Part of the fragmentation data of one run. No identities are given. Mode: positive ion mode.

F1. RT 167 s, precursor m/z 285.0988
ions <- data.frame(mass = c(98.023, 103.037, 103.058, 104.028, 104.052, 105.055, 107.053, 119.033, 120.080, 131.053, 137.048, 138.054, 148.068, 150.099, 184.094, 193.144, 197.105, 200.087, 211.103, 213.092, 285.098),
  intensity = c(2, 5, 28, 3, 5, 4, 21, 3, 7, 7, 100, 4, 3, 3, 3, 3, 3, 3, 2, 3, 14))

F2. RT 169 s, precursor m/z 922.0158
ions <- data.frame(mass = c(191.116, 197.125, 301.054, 301.075, 302.080, 307.080, 307.110, 332.175, 361.132, 386.955, 636.261, 789.994, 833.414, 922.020),
  intensity = c(4, 4, 4, 7, 6, 5, 4, 3, 4, 4, 3, 4, 3, 100))

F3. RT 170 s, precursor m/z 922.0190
ions <- data.frame(mass = c(137.050, 284.096, 299.073, 301.081, 427.175, 922.019),
  intensity = c(4, 3, 4, 8, 4, 100))

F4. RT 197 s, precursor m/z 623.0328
ions <- data.frame(mass = c(287.950, 289.944, 290.932, 291.937, 329.957, 331.955, 351.960, 353.956, 373.964, 393.968, 395.967, 413.974, 415.969, 455.987, 457.986, 475.993, 477.989, 478.986, 540.005, 541.012, 558.019, 623.032),
  intensity = c(5, 9, 5, 5, 5, 12, 9, 7, 6, 26, 6, 19, 16, 25, 10, 28, 43, 6, 100, 14, 38, 96))

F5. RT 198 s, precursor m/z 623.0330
ions <- data.frame(mass = c(269.938, 287.947, 289.946, 290.929, 291.936, 331.952, 351.959, 353.955, 373.966, 393.969, 395.962, 413.976, 415.973, 455.987, 457.982, 475.992, 477.988, 478.976, 540.005, 541.008, 558.017, 623.032),
  intensity = c(5, 5, 6, 5, 4, 12, 10, 5, 5, 21, 4, 14, 14, 23, 7, 25, 42, 5, 100, 14, 36, 94))

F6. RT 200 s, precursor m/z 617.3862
ions <- data.frame(mass = c(125.994, 132.106, 159.082, 187.147, 188.153, 189.124, 215.139, 216.135, 247.935, 290.166, 331.953, 385.246, 393.968, 413.981, 415.965, 455.993, 457.978, 475.997, 477.988, 540.005, 558.015, 602.029),
  intensity = c(12, 10, 16, 100, 21, 23, 64, 14, 9, 16, 18, 10, 33, 16, 16, 25, 10, 27, 40, 99, 35, 9))

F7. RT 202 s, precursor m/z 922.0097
ions <- data.frame(mass = c(171.076, 228.862, 243.131, 300.119, 346.126, 520.203, 525.173, 573.202, 651.181, 734.226, 789.988, 857.257, 922.011),
  intensity = c(6, 4, 6, 4, 4, 5, 4, 5, 5, 5, 5, 6, 100))

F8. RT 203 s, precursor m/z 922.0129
ions <- data.frame(mass = c(302.161, 357.171, 367.171, 408.094, 505.216, 643.991, 678.983, 686.256, 789.992, 790.283, 922.016),
  intensity = c(3, 4, 4, 4, 4, 4, 3, 3, 5, 4, 100))

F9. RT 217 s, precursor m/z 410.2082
ions <- data.frame(mass = c(124.094, 130.042, 178.106, 184.067, 185.039, 198.105, 214.149, 220.132, 243.167, 243.190, 244.183, 247.139, 257.205, 271.214, 284.161, 284.208, 285.192, 286.204, 302.231, 339.191, 357.235, 410.214),
  intensity = c(4, 4, 4, 6, 4, 4, 6, 4, 4, 9, 7, 5, 5, 5, 5, 4, 100, 21, 6, 7, 6, 61))

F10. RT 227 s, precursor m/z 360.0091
ions <- data.frame(mass = c(105.076, 107.089, 121.103, 135.083, 135.119, 145.101, 149.101, 163.079, 163.147, 173.120, 191.102, 191.145, 192.142, 193.127, 200.163, 201.090, 206.123, 219.081, 219.137, 221.136, 247.096, 315.127),
  intensity = c(7, 10, 12, 21, 18, 8, 26, 15, 25, 7, 14, 100, 8, 6, 7, 10, 6, 7, 41, 7, 6, 9))

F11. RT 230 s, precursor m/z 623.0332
ions <- data.frame(mass = c(125.996, 287.946, 289.944, 291.936, 329.963, 331.957, 351.959, 353.956, 373.964, 391.975, 393.970, 413.976, 415.972, 455.987, 457.983, 475.994, 477.990, 540.006, 541.009, 558.017, 559.020, 623.032),
  intensity = c(5, 5, 8, 5, 5, 11, 9, 5, 8, 5, 24, 17, 14, 23, 7, 28, 45, 100, 13, 34, 6, 96))

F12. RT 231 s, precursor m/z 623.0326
ions <- data.frame(mass = c(287.948, 289.946, 291.939, 329.959, 331.951, 351.961, 353.957, 373.963, 393.972, 395.965, 413.978, 415.972, 455.986, 457.984, 475.993, 477.990, 478.984, 540.007, 541.011, 558.018, 559.023, 623.032),
  intensity = c(5, 9, 5, 5, 15, 9, 6, 5, 28, 5, 16, 17, 22, 6, 23, 38, 5, 100, 12, 34, 6, 94))

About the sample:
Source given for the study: animalia
Mass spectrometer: maXis
Preparation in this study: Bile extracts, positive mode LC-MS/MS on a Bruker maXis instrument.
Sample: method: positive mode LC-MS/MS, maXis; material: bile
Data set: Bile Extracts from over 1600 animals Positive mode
